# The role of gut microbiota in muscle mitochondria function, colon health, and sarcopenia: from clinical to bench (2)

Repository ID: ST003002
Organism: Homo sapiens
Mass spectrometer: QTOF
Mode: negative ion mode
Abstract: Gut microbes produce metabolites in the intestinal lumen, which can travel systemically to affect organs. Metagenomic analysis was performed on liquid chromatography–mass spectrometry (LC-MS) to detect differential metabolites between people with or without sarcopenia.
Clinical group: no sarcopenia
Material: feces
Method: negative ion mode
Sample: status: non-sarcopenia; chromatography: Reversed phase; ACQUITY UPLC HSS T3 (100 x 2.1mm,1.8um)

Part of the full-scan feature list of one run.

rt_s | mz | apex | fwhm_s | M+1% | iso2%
359 | 323.184 | 4.5e2 | 3 | - | -
359 | 119.037 | 3.6e2 | 3 | - | -
360 | 257.082 | 4.4e2 | 2 | - | -
360 | 527.295 | 3.6e2 | 2 | - | -
360 | 143.991 | 3.1e2 | 5 | - | -
361 | 223.840 | 6.4e2 | 61 | - | -
361 | 209.904 | 4.1e2 | 4 | - | -
361 | 369.097 | 6.8e2 | 4 | - | -
361 | 432.092 | 4.2e2 | 3 | - | -
361 | 241.793 | 3.3e2 | 5 | - | -
362 | 158.847 | 3.1e2 | 10 | - | -
362 | 167.144 | 6.3e2 | 6 | - | -
363 | 356.006 | 5.6e2 | 3 | - | -
363 | 391.983 | 5.4e2 | 2 | - | -
363 | 389.985 | 5.0e2 | 3 | - | -
363 | 314.118 | 3.4e2 | 2 | - | -
363 | 172.883 | 3.3e2 | 7 | - | -
363 | 272.112 | 3.2e2 | 4 | - | -
363 | 253.827 | 2.6e2 | 3 | - | -
363 | 330.086 | 7.0e2 | 2 | - | -
363 | 217.850 | 4.0e2 | 28 | - | -
364 | 448.305 | 5.1e2 | 2 | - | -
364 | 469.225 | 3.4e2 | 3 | - | -
365 | 360.107 | 2.8e2 | 6 | - | -
365 | 168.914 | 2.6e2 | 6 | - | -
366 | 269.138 | 2.6e2 | 2 | - | -
366 | 487.231 | 8.4e2 | 3 | - | -
366 | 495.330 | 6.3e2 | 4 | - | -
366 | 311.998 | 4.4e2 | 16 | - | -
366 | 467.276 | 3.2e2 | 6 | - | -
366 | 127.113 | 3.1e2 | 5 | - | -
366 | 471.286 | 3.1e2 | 2 | - | -
367 | 528.243 | 1.0e3 | 3 | - | -
367 | 418.114 | 4.7e2 | 3 | - | -
367 | 110.984 | 3.4e2 | 13 | - | -
367 | 218.006 | 3.1e2 | 13 | - | -
367 | 566.190 | 2.8e2 | 2 | - | -
367 | 443.256 | 5.8e2 | 4 | - | -
368 | 287.223 | 3.8e2 | 2 | - | -
368 | 353.102 | 3.5e2 | 6 | - | -
368 | 158.847 | 2.9e2 | 4 | - | -
370 | 268.953 | 4.0e2 | 46 | - | -
371 | 186.121 | 3.2e2 | 8 | - | -
371 | 101.002 | 3.1e2 | 4 | - | -
372 | 331.248 | 7.1e2 | 9 | - | -
372 | 275.186 | 3.5e2 | 5 | - | -
372 | 405.263 | 9.2e2 | 3 | - | -
372 | 182.930 | 3.1e2 | 11 | - | -
373 | 195.767 | 4.1e2 | 4 | - | -
373 | 451.268 | 4.9e2 | 10 | - | -
373 | 103.977 | 3.1e2 | 10 | - | -
374 | 249.015 | 5.0e2 | 4 | - | -
374 | 206.975 | 2.8e2 | 2 | - | -
374 | 299.006 | 2.7e2 | 11 | - | -
374 | 136.891 | 2.3e2 | 3 | - | -
375 | 159.046 | 3.4e2 | 2 | - | -
375 | 253.827 | 2.9e2 | 12 | - | -
376 | 463.232 | 8.2e2 | 3 | - | -
376 | 593.332 | 4.6e2 | 41 | - | -
377 | 216.956 | 3.8e2 | 8 | - | -
377 | 257.175 | 4.2e2 | 26 | - | -
377 | 143.991 | 4.0e2 | 15 | - | -
377 | 467.276 | 3.3e2 | 7 | - | -
378 | 183.103 | 8.3e2 | 3 | - | -
378 | 139.112 | 3.9e2 | 3 | - | -
379 | 441.240 | 5.1e2 | 2 | - | -
379 | 183.139 | 2.7e2 | 4 | - | -
380 | 329.233 | 4.5e2 | 6 | - | -
380 | 258.819 | 3.8e2 | 70 | - | -
381 | 496.272 | 7.4e2 | 4 | - | -
381 | 177.845 | 3.5e2 | 5 | - | -
381 | 110.984 | 3.0e2 | 5 | - | -
381 | 116.972 | 3.0e2 | 2 | - | -
381 | 200.904 | 2.7e2 | 5 | - | -
382 | 229.144 | 3.5e2 | 7 | - | -
382 | 206.974 | 3.3e2 | 13 | - | -
383 | 407.279 | 3.1e2 | 4 | - | -
383 | 101.002 | 3.0e2 | 8 | - | -
384 | 366.174 | 7.8e2 | 11 | - | -
384 | 327.217 | 4.2e2 | 5 | - | -
384 | 141.128 | 9.5e2 | 37 | - | -
384 | 241.145 | 7.5e2 | 4 | - | -
384 | 194.956 | 4.8e2 | 134 | - | -
385 | 299.005 | 2.8e2 | 4 | - | -
386 | 155.144 | 3.2e2 | 2 | - | -
387 | 218.006 | 3.3e2 | 21 | - | -
388 | 416.197 | 4.3e2 | 3 | - | -
388 | 227.165 | 2.6e2 | 3 | - | -
389 | 589.302 | 2.8e2 | 3 | - | -
389 | 525.251 | 3.7e2 | 3 | - | -
389 | 253.827 | 3.6e2 | 15 | - | -
390 | 329.232 | 3.7e2 | 4 | - | -
390 | 114.934 | 2.8e2 | 3 | - | -
391 | 407.279 | 6.1e2 | 6 | - | -
391 | 155.865 | 3.9e2 | 4 | - | -
391 | 110.984 | 3.4e2 | 6 | - | -
391 | 153.868 | 2.6e2 | 8 | - | -
392 | 116.973 | 2.7e2 | 5 | - | -
392 | 157.087 | 2.7e2 | 4 | - | -
393 | 143.991 | 4.5e2 | 21 | - | -
393 | 177.845 | 2.9e2 | 5 | - | -
393 | 291.160 | 5.9e2 | 2 | - | -
393 | 981.015 | 3.3e2 | 7 | - | -
393 | 182.929 | 2.9e2 | 4 | - | -
394 | 509.286 | 5.2e2 | 6 | - | -
395 | 399.178 | 6.6e2 | 4 | - | -
395 | 418.212 | 4.8e2 | 3 | - | -
395 | 200.138 | 3.7e2 | 2 | - | -
395 | 158.939 | 2.7e2 | 3 | - | -
396 | 224.826 | 4.6e2 | 72 | - | -
396 | 270.974 | 2.9e2 | 7 | - | -
397 | 329.232 | 3.5e2 | 9 | - | -
398 | 218.006 | 3.4e2 | 7 | - | -
398 | 101.002 | 2.8e2 | 7 | - | -
398 | 219.795 | 3.2e2 | 3 | - | -
399 | 173.013 | 5.7e2 | 76 | - | -
399 | 514.263 | 4.2e2 | 2 | - | -
400 | 405.263 | 5.7e2 | 4 | - | -
400 | 955.968 | 5.4e2 | 393 | - | -
400 | 103.977 | 4.6e2 | 18 | - | -
400 | 211.000 | 3.7e2 | 52 | - | -
400 | 449.289 | 3.0e2 | 2 | - | -
400 | 255.159 | 8.3e2 | 6 | - | -
400 | 389.267 | 3.6e2 | 2 | - | -
401 | 981.015 | 3.1e2 | 6 | - | -
401 | 473.302 | 6.5e2 | 3 | - | -
402 | 269.175 | 3.0e2 | 8 | - | -
402 | 470.274 | 8.2e2 | 3 | - | -
403 | 179.841 | 3.5e2 | 4 | - | -
403 | 189.861 | 2.3e2 | 5 | - | -
403 | 171.103 | 2.3e2 | 3 | - | -
404 | 355.117 | 9.7e2 | 3 | - | -
404 | 418.113 | 5.1e2 | 3 | - | -
404 | 243.160 | 3.8e2 | 4 | - | -
404 | 286.127 | 3.0e2 | 9 | - | -
405 | 983.990 | 4.1e2 | 98 | - | -
405 | 283.152 | 2.9e2 | 7 | - | -
405 | 202.153 | 1.0e3 | 18 | - | -
406 | 375.183 | 4.5e2 | 11 | - | -
406 | 110.984 | 3.4e2 | 12 | - | -
406 | 227.128 | 3.0e2 | 4 | - | -
407 | 371.188 | 5.3e2 | 8 | - | -
407 | 217.850 | 4.2e2 | 9 | - | -
407 | 768.861 | 2.9e2 | 4 | - | -
408 | 119.947 | 5.8e2 | 129 | - | -
408 | 463.305 | 3.9e2 | 2 | - | -
409 | 211.000 | 4.3e2 | 18 | - | -
409 | 198.907 | 7.7e2 | 100 | - | -
409 | 418.324 | 3.0e2 | 14 | - | -
410 | 257.175 | 3.9e2 | 9 | - | -
411 | 227.129 | 5.7e2 | 3 | - | -
411 | 197.930 | 3.9e2 | 13 | - | -
412 | 329.232 | 4.1e2 | 2 | - | -
412 | 182.930 | 4.0e2 | 15 | - | -
412 | 451.061 | 3.3e2 | 2 | - | -
412 | 247.893 | 2.9e2 | 6 | - | -
412 | 206.975 | 3.1e2 | 16 | - | -
412 | 141.129 | 2.3e2 | 4 | - | -
413 | 418.113 | 7.9e2 | 4 | - | -
413 | 634.889 | 3.2e2 | 2 | - | -
414 | 417.321 | 1.0e3 | 74 | - | -
414 | 915.456 | 3.9e2 | 2 | - | -
414 | 260.946 | 3.7e2 | 6 | - | -
414 | 469.109 | 2.8e2 | 2 | - | -
414 | 311.186 | 6.0e2 | 3 | - | -
414 | 335.186 | 5.9e2 | 3 | - | -
414 | 191.858 | 3.5e2 | 13 | - | -
415 | 368.189 | 3.8e2 | 9 | - | -
415 | 222.832 | 3.7e2 | 5 | - | -
416 | 471.239 | 3.3e2 | 3 | - | -
417 | 200.905 | 2.8e2 | 5 | - | -
417 | 511.302 | 7.5e2 | 3 | - | -
417 | 347.185 | 5.5e2 | 2 | - | -
417 | 240.924 | 3.5e2 | 14 | - | -
417 | 768.861 | 3.2e2 | 32 | - | -
418 | 499.916 | 2.7e2 | 4 | - | -
418 | 279.767 | 2.7e2 | 5 | - | -
419 | 218.006 | 3.7e2 | 23 | - | -
419 | 189.861 | 3.7e2 | 17 | - | -
419 | 270.974 | 2.8e2 | 3 | - | -
419 | 143.108 | 9.8e2 | 4 | - | -
419 | 285.206 | 4.3e2 | 4 | - | -
420 | 100.926 | 3.6e2 | 5 | - | -
420 | 182.930 | 3.1e2 | 4 | - | -
420 | 206.975 | 3.0e2 | 3 | - | -
421 | 199.902 | 5.0e2 | 48 | - | -
421 | 157.088 | 3.3e2 | 5 | - | -
422 | 405.263 | 4.3e2 | 3 | - | -
423 | 471.241 | 2.9e2 | 3 | - | -
423 | 269.176 | 6.8e2 | 3 | - | -
424 | 353.102 | 6.9e2 | 3 | - | -
424 | 981.014 | 3.0e2 | 4 | - | -
424 | 247.893 | 2.5e2 | 3 | - | -
425 | 467.276 | 4.8e2 | 85 | - | -
425 | 429.258 | 4.6e2 | 2 | - | -
425 | 243.790 | 3.6e2 | 22 | - | -
425 | 119.037 | 3.1e2 | 2 | - | -
426 | 256.821 | 3.1e2 | 4 | - | -
426 | 227.071 | 7.5e2 | 3 | - | -
426 | 654.311 | 4.2e2 | 4 | - | -
